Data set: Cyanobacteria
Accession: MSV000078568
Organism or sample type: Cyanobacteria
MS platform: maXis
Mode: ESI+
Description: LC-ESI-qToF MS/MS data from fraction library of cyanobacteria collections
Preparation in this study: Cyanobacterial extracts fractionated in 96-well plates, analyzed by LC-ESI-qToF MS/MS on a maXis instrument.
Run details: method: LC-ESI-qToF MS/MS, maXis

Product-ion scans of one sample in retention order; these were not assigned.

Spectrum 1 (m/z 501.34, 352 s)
501.34 ... 1000; 226.95 ... 331; 158.96 ... 103; 362.93 ... 84; 320.94 ... 72; 294.94 ... 65; 232.13 ... 55; 258.28 ... 51; 465.44 ... 51; 468.52 ... 50; 498.80 ... 50; 298.18 ... 47; 499.34 ... 45; 435.17 ... 44.

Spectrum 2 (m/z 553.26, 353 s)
553.25 ... 1000; 550.63 ... 37; 553.35 ... 36; 419.18 ... 31; 551.64 ... 27; 226.95 ... 24; 522.32 ... 21; 416.77 ... 19; 285.09 ... 18; 311.25 ... 18; 520.84 ... 18; 553.03 ... 18; 520.31 ... 18; 551.33 ... 18.

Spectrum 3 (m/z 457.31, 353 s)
457.31 ... 1000; 247.18 ... 82; 332.01 ... 67; 455.32 ... 66; 157.10 ... 65; 453.50 ... 58; 454.28 ... 55; 326.00 ... 54; 457.00 ... 54; 327.19 ... 53; 357.24 ... 50; 409.32 ... 49; 454.50 ... 49; 391.20 ... 48.

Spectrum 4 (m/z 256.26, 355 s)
256.26 ... 1000; 102.09 ... 54; 65.58 ... 41; 71.79 ... 35; 145.11 ... 33; 154.56 ... 32; 239.23 ... 30; 240.28 ... 29; 256.15 ... 29; 180.11 ... 29; 115.46 ... 28; 68.47 ... 27; 199.13 ... 27; 147.49 ... 25.

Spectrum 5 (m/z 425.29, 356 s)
425.29 ... 1000; 270.28 ... 99; 423.26 ... 88; 422.43 ... 87; 423.78 ... 81; 425.37 ... 81; 324.26 ... 76; 375.16 ... 76; 386.07 ... 72; 131.96 ... 71; 338.16 ... 71; 423.44 ... 65; 135.05 ... 64; 423.30 ... 64.

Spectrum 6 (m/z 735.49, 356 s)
735.48 ... 1000; 500.39 ... 493; 236.15 ... 234; 226.95 ... 159; 501.41 ... 131; 482.39 ... 126; 522.59 ... 110; 457.37 ... 107; 456.36 ... 105; 483.38 ... 100; 648.51 ... 91; 733.94 ... 88; 292.00 ... 79; 317.69 ... 79.

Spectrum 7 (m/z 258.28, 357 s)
258.28 ... 1000; 256.26 ... 430; 244.10 ... 70; 240.77 ... 62; 77.94 ... 57; 212.12 ... 56; 258.23 ... 50; 172.17 ... 49; 256.64 ... 37.

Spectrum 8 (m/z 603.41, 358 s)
603.41 ... 1000; 386.18 ... 63; 249.16 ... 49; 601.84 ... 49; 461.27 ... 47; 566.88 ... 47; 570.38 ... 47; 263.12 ... 45; 430.92 ... 45; 439.16 ... 43; 469.16 ... 43; 600.87 ... 42; 226.95 ... 41; 439.12 ... 41.

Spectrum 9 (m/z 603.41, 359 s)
603.41 ... 1000; 226.95 ... 105; 467.56 ... 82; 430.91 ... 77; 566.88 ... 69; 498.90 ... 63; 326.24 ... 61; 566.91 ... 59; 205.12 ... 56; 293.16 ... 56; 158.96 ... 55; 599.89 ... 54; 304.86 ... 52; 561.21 ... 52.

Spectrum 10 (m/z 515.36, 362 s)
515.35 ... 1000; 158.96 ... 115; 471.79 ... 78; 511.83 ... 71; 341.26 ... 68; 513.25 ... 68; 105.07 ... 66; 471.47 ... 66; 212.58 ... 65; 332.86 ... 65; 379.92 ... 65; 184.89 ... 63; 227.95 ... 63; 332.92 ... 63.

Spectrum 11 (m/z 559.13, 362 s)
559.38 ... 1000; 559.13 ... 444; 107.97 ... 77; 151.07 ... 72; 216.94 ... 67; 366.91 ... 64; 520.29 ... 64; 200.95 ... 63; 428.21 ... 60; 226.96 ... 59; 558.99 ... 59; 355.27 ... 54; 430.91 ... 52; 465.08 ... 52.

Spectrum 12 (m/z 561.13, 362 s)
559.38 ... 1000; 559.13 ... 677; 561.39 ... 450; 561.13 ... 312; 559.51 ... 192; 558.52 ... 133; 558.56 ... 129; 140.43 ... 117; 139.48 ... 115; 526.92 ... 115; 559.03 ... 115; 559.57 ... 112; 560.81 ... 112; 284.95 ... 104.

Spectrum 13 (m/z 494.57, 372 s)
494.57 ... 1000; 226.95 ... 144; 492.55 ... 97; 494.32 ... 62; 460.29 ... 61; 242.28 ... 57; 373.22 ... 49; 334.12 ... 46; 322.29 ... 38; 395.16 ... 35; 185.89 ... 35; 271.32 ... 35; 251.36 ... 34; 494.22 ... 34.

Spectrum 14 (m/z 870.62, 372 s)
616.39 ... 1000; 870.62 ... 680; 617.39 ... 602; 262.14 ... 209; 618.41 ... 205; 226.95 ... 184; 362.19 ... 178; 635.40 ... 174; 566.88 ... 163; 867.59 ... 128; 365.20 ... 121; 374.26 ... 111; 482.77 ... 109; 868.57 ... 109.

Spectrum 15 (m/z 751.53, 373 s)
749.50 ... 1000; 751.52 ... 388; 467.54 ... 254; 709.38 ... 218; 712.39 ... 151; 362.92 ... 136; 226.95 ... 134; 466.53 ... 118; 495.29 ... 118; 751.43 ... 112; 711.38 ... 110; 325.28 ... 104; 501.82 ... 93; 238.90 ... 90.

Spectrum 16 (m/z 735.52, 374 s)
735.52 ... 1000; 500.40 ... 713; 226.95 ... 512; 474.38 ... 504; 522.62 ... 340; 162.11 ... 336; 236.15 ... 299; 647.52 ... 287; 482.39 ... 271; 357.15 ... 258; 475.40 ... 238; 494.56 ... 221; 735.64 ... 217; 364.93 ... 209.

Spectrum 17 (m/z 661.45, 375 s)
661.45 ... 1000; 524.83 ... 115; 438.26 ... 83; 116.05 ... 78; 247.82 ... 73; 236.17 ... 70; 172.12 ... 69; 336.92 ... 66; 659.43 ... 66; 128.14 ... 64; 133.09 ... 64; 628.93 ... 64; 644.66 ... 61; 184.89 ... 58.

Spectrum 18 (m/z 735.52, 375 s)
735.52 ... 1000; 474.38 ... 525; 500.40 ... 403; 647.52 ... 251; 475.38 ... 233; 502.40 ... 226; 456.37 ... 198; 236.15 ... 195; 501.39 ... 195; 667.07 ... 195; 482.39 ... 179; 672.44 ... 179; 383.44 ... 170; 648.51 ... 170.

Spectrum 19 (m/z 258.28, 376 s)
258.28 ... 1000; 256.26 ... 167; 256.30 ... 126; 190.98 ... 53; 187.17 ... 40; 190.15 ... 40; 162.09 ... 34; 104.69 ... 32; 179.06 ... 31; 188.98 ... 31; 233.05 ... 31; 125.09 ... 29; 183.16 ... 29; 242.25 ... 29.

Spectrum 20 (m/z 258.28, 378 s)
258.28 ... 1000; 256.26 ... 158; 256.30 ... 102; 160.13 ... 33; 240.28 ... 30; 182.95 ... 26; 212.30 ... 25; 120.79 ... 24; 131.11 ... 24; 151.45 ... 22; 235.09 ... 22; 98.10 ... 21; 66.27 ... 21; 75.90 ... 21.

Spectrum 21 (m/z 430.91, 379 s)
226.95 ... 1000; 428.34 ... 377; 158.96 ... 325; 109.50 ... 115; 431.28 ... 112; 362.92 ... 94; 91.01 ... 88; 361.25 ... 88; 373.30 ... 88; 294.93 ... 85; 429.34 ... 85; 264.90 ... 81; 227.97 ... 77; 428.23 ... 77.

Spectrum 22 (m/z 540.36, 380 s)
540.35 ... 1000; 537.58 ... 316; 538.56 ... 184; 537.62 ... 126; 526.57 ... 105; 538.38 ... 105; 400.46 ... 95; 537.87 ... 95; 529.37 ... 93; 377.12 ... 85; 503.58 ... 85; 336.93 ... 83; 540.73 ... 83; 540.52 ... 81.

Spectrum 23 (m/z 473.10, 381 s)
471.37 ... 1000; 172.11 ... 214; 473.10 ... 199; 471.10 ... 177; 401.22 ... 120; 473.34 ... 97; 174.12 ... 86; 180.06 ... 86; 269.95 ... 81; 471.28 ... 76; 473.49 ... 66; 333.19 ... 62; 430.36 ... 62; 470.27 ... 62.

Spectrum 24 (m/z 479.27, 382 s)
479.27 ... 1000; 439.13 ... 71; 479.33 ... 62; 440.13 ... 59; 433.37 ... 27; 438.35 ... 26; 226.13 ... 24; 307.18 ... 22; 441.13 ... 22; 479.53 ... 22; 199.04 ... 20; 409.17 ... 20; 476.79 ... 20; 216.93 ... 19.

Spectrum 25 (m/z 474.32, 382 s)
474.32 ... 1000; 471.37 ... 579; 471.11 ... 321; 472.37 ... 293; 172.12 ... 203; 472.48 ... 180; 457.29 ... 125; 474.47 ... 121; 474.11 ... 116; 336.93 ... 114; 395.17 ... 102; 472.11 ... 97; 176.13 ... 95; 174.11 ... 88.

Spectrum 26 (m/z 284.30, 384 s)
284.30 ... 1000; 80.77 ... 16; 102.09 ... 15; 172.17 ... 15; 95.09 ... 14; 85.98 ... 14; 282.29 ... 13; 234.02 ... 13; 158.16 ... 12; 268.30 ... 12; 167.17 ... 12; 199.43 ... 12; 150.14 ... 12; 205.07 ... 12.

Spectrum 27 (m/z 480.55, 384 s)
480.55 ... 1000; 480.27 ... 204; 228.27 ... 43; 335.90 ... 42; 271.32 ... 38; 184.90 ... 37; 270.31 ... 36; 413.21 ... 36; 415.32 ... 36; 440.15 ... 35; 463.37 ... 35; 256.29 ... 35; 478.31 ... 35; 413.29 ... 31.

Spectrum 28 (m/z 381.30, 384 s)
381.30 ... 1000; 109.10 ... 391; 239.23 ... 98; 127.12 ... 97; 365.34 ... 82; 379.77 ... 81; 381.18 ... 81; 250.97 ... 79; 379.32 ... 79; 271.13 ... 72; 124.86 ... 71; 52.23 ... 69; 158.97 ... 68; 379.35 ... 68.

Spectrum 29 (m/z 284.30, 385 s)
284.30 ... 1000; 261.11 ... 42; 216.92 ... 41; 267.24 ... 40; 210.88 ... 39; 282.28 ... 38; 50.65 ... 37; 168.18 ... 37; 276.13 ... 35; 78.53 ... 34; 268.29 ... 34; 274.47 ... 34; 135.05 ... 33; 115.35 ... 32.

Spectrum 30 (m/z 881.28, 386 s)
471.11 ... 1000; 473.10 ... 697; 472.11 ... 353; 474.11 ... 198; 475.10 ... 107; 172.12 ... 36; 881.61 ... 32; 226.95 ... 30; 288.03 ... 25; 476.11 ... 24.
